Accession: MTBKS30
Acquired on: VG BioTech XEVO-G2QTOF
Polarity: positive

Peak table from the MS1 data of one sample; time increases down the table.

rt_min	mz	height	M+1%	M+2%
8.26	139.990	4.1e2	-	-
8.26	154.991	1.5e2	-	-
8.27	102.034	1.7e2	-	-
8.27	167.146	1.3e2	-	-
8.27	213.184	1.4e2	-	-
8.28	281.245	4.0e2	-	-
8.28	223.986	2.6e2	-	-
8.29	281.249	3.2e2	-	-
8.29	140.998	1.8e2	-	-
8.29	153.124	1.4e2	-	-
8.31	113.017	3.7e2	-	-
8.31	186.980	3.2e2	-	-
8.31	131.533	1.8e2	-	-
8.31	130.009	1.7e2	-	-
8.32	190.955	2.9e2	-	-
8.32	156.993	2.1e2	-	-
8.32	158.003	2.0e2	-	-
8.32	188.959	1.7e2	-	-
8.32	199.169	2.6e2	-	-
8.33	269.210	1.8e2	-	-
8.33	199.172	3.2e2	21	-
8.33	147.930	2.5e2	-	-
8.34	284.911	1.4e2	-	-
8.34	223.986	2.5e2	-	-
8.34	185.151	1.5e2	-	-
8.34	251.203	1.4e2	-	-
8.34	148.059	1.3e2	-	-
8.35	111.117	4.1e2	-	-
8.35	140.994	1.9e2	-	-
8.35	195.990	2.0e2	-	-
8.35	178.990	1.6e2	-	-
8.35	186.955	1.5e2	-	-
8.35	182.959	1.4e2	-	-
8.35	130.968	1.5e2	-	-
8.35	132.531	1.4e2	-	-
8.36	91.504	3.0e2	-	-
8.36	281.245	2.5e2	-	-
8.37	156.991	2.5e2	-	-
8.37	114.015	1.7e2	-	-
8.37	101.071	1.3e2	-	-
8.37	153.125	1.3e2	-	-
8.37	157.997	1.2e2	-	-
8.38	141.983	3.1e2	-	-
8.38	227.197	2.2e2	-	-
8.38	158.006	1.3e2	-	-
8.39	190.957	2.5e2	-	-
8.39	163.040	2.1e2	-	-
8.39	131.532	1.9e2	-	-
8.39	113.517	1.3e2	-	-
8.39	178.989	1.5e2	-	-
8.39	443.322	1.4e2	-	-
8.40	223.990	2.0e2	-	-
8.40	185.150	1.3e2	-	-
8.40	199.169	1.3e2	-	-
8.40	171.147	1.8e2	-	-
8.40	130.009	1.8e2	-	-
8.40	169.978	1.4e2	-	-
8.41	281.250	2.6e2	-	-
8.41	143.959	1.4e2	-	-
8.41	186.982	3.4e2	-	-
8.41	149.931	2.5e2	-	-
8.41	295.235	2.0e2	-	-
8.41	131.535	2.0e2	-	-
8.41	195.992	1.8e2	-	-
8.41	169.977	1.5e2	-	-
8.41	190.962	1.3e2	-	-
8.42	153.128	2.0e2	-	-
8.42	182.964	1.3e2	-	-
8.43	188.957	1.9e2	-	-
8.43	130.049	1.5e2	-	-
8.43	190.954	1.6e2	-	-
8.43	295.229	1.3e2	-	-
8.43	128.951	1.2e2	-	-
8.44	297.244	3.2e2	-	-
8.44	158.003	1.8e2	-	-
8.44	223.986	2.2e2	-	-
8.44	177.161	1.3e2	-	-
8.44	227.194	1.2e2	-	-
8.45	284.909	1.8e2	-	-
8.45	156.989	1.8e2	-	-
8.46	449.109	1.6e2	-	-
8.49	153.130	2.0e2	-	-
8.50	176.092	1.5e2	-	-
8.50	188.961	2.3e2	-	-
8.50	190.957	1.8e2	-	-
8.50	147.929	1.7e2	-	-
8.51	188.957	2.7e2	-	-
8.51	284.913	1.7e2	-	-
8.51	195.995	1.3e2	-	-
8.52	101.072	1.4e2	-	-
8.52	132.530	1.2e2	-	-
8.52	181.124	1.9e2	-	-
8.52	141.985	2.4e2	-	-
8.52	128.951	1.8e2	-	-
8.52	213.189	1.2e2	-	-
8.52	355.106	1.2e2	-	-
8.53	186.978	3.6e2	-	-
8.53	281.246	3.3e2	-	-
8.53	195.991	2.3e2	-	-
8.53	186.959	1.4e2	-	-
